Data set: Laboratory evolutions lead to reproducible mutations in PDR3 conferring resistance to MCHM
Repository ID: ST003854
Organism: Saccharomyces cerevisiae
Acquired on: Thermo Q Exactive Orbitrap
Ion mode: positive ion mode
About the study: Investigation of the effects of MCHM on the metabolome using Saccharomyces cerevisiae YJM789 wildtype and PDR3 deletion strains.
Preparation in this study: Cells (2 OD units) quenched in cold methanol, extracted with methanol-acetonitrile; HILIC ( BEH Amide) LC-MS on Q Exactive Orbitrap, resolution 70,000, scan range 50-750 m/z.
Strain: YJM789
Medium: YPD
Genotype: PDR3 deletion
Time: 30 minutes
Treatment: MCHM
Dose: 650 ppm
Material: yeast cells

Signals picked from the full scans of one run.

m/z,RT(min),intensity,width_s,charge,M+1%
616.257,2.34,3.3e5,5,-,-
319.151,2.34,3.2e5,2,-,-
632.266,2.34,3.2e5,3,-,-
497.734,2.34,3.2e5,2,-,-
271.632,2.34,3.1e5,3,-,-
240.153,2.34,2.4e5,4,-,-
284.438,2.34,1.7e5,3,-,-
206.056,2.34,1.6e5,10,-,-
229.635,2.34,1.4e5,3,-,-
305.646,2.35,1.1e6,4,2,32
560.231,2.35,4.7e5,3,-,-
533.221,2.35,4.2e5,4,-,-
252.663,2.35,3.8e5,3,-,-
277.115,2.35,3.7e5,3,-,-
477.718,2.35,3.3e5,3,-,-
602.242,2.35,3.0e5,5,-,-
326.052,2.35,2.9e5,6,-,-
681.321,2.35,2.7e5,3,-,-
341.165,2.35,2.7e5,2,-,-
367.190,2.35,2.5e5,4,-,-
216.627,2.35,2.3e5,6,-,-
181.074,2.35,2.2e5,4,-,-
376.146,2.35,2.1e5,4,-,-
230.150,2.35,2.1e5,4,-,-
178.071,2.35,1.5e5,14,-,-
126.055,2.35,1.3e5,22,-,-
143.082,2.35,1.2e5,16,-,-
149.024,2.35,1.2e5,20,-,-
61.034,2.35,1.1e5,10,-,-
640.295,2.36,2.1e6,3,2,65
180.087,2.36,1.9e6,4,-,-
620.253,2.36,1.2e6,3,-,-
652.300,2.36,1.2e6,3,2,68
238.155,2.36,1.2e6,4,-,-
321.141,2.36,8.0e5,3,-,-
405.685,2.36,4.5e5,3,-,-
590.242,2.36,4.2e5,3,-,-
249.674,2.36,4.0e5,5,-,-
412.144,2.36,4.0e5,3,-,-
631.270,2.36,2.2e5,4,-,-
318.130,2.36,1.6e5,3,-,-
111.541,2.36,1.5e5,13,-,-
139.575,2.38,1.9e6,4,-,-
453.720,2.38,1.7e6,3,2,46
399.193,2.38,1.6e6,4,2,38
547.269,2.38,1.1e6,4,-,-
394.194,2.38,1.1e6,3,-,-
110.522,2.38,1.1e6,26,-,-
319.645,2.38,9.4e5,3,-,-
441.702,2.38,8.7e5,3,-,-
115.069,2.38,7.5e5,3,-,-
662.275,2.38,7.2e5,4,-,-
135.582,2.38,6.4e5,6,-,-
191.626,2.38,5.3e5,5,-,-
83.065,2.38,3.9e5,13,-,-
127.039,2.38,3.4e5,48,-,-
318.055,2.38,2.9e5,4,-,-
119.523,2.38,2.7e5,22,-,-
127.087,2.38,2.0e5,3,-,-
138.495,2.38,1.4e5,22,-,-
382.245,2.38,1.4e5,4,-,-
90.508,2.38,1.3e5,15,-,-
122.072,2.39,2.4e6,2,-,-
212.140,2.39,1.4e6,3,-,-
402.199,2.39,1.1e6,3,-,-
235.671,2.39,9.3e5,5,2,27
448.168,2.39,7.4e5,4,-,-
336.229,2.39,7.3e5,2,-,-
219.134,2.39,5.8e5,3,-,-
213.124,2.39,5.8e5,3,-,-
610.782,2.39,5.4e5,3,-,-
102.079,2.39,5.2e5,2,-,-
79.077,2.39,3.4e5,3,-,-
93.069,2.39,3.2e5,3,-,-
401.287,2.39,1.5e5,3,-,-
287.077,2.40,1.5e6,4,-,-
469.715,2.40,1.1e6,4,2,46
434.197,2.40,1.1e6,3,-,-
152.071,2.40,7.6e5,3,-,-
201.148,2.40,7.3e5,4,-,-
558.253,2.40,7.2e5,3,-,-
505.731,2.40,6.4e5,4,-,-
243.091,2.40,6.3e5,2,-,-
197.092,2.40,6.2e5,3,-,-
229.658,2.40,5.5e5,5,-,-
242.666,2.40,5.5e5,3,-,-
342.156,2.40,5.4e5,3,-,-
373.281,2.40,5.1e5,3,-,-
243.027,2.40,4.3e5,40,-,-
204.137,2.40,3.3e5,3,-,-
171.582,2.40,3.2e5,4,-,-
225.124,2.40,2.7e5,3,-,-
224.988,2.40,2.7e5,4,-,-
195.111,2.40,2.6e5,3,-,-
196.017,2.40,2.4e5,33,-,-
173.202,2.40,2.4e5,7,-,-
113.964,2.40,2.0e5,21,-,-
233.145,2.40,1.8e5,3,-,-
171.993,2.40,1.8e5,16,-,-
98.985,2.42,2.6e6,55,-,-
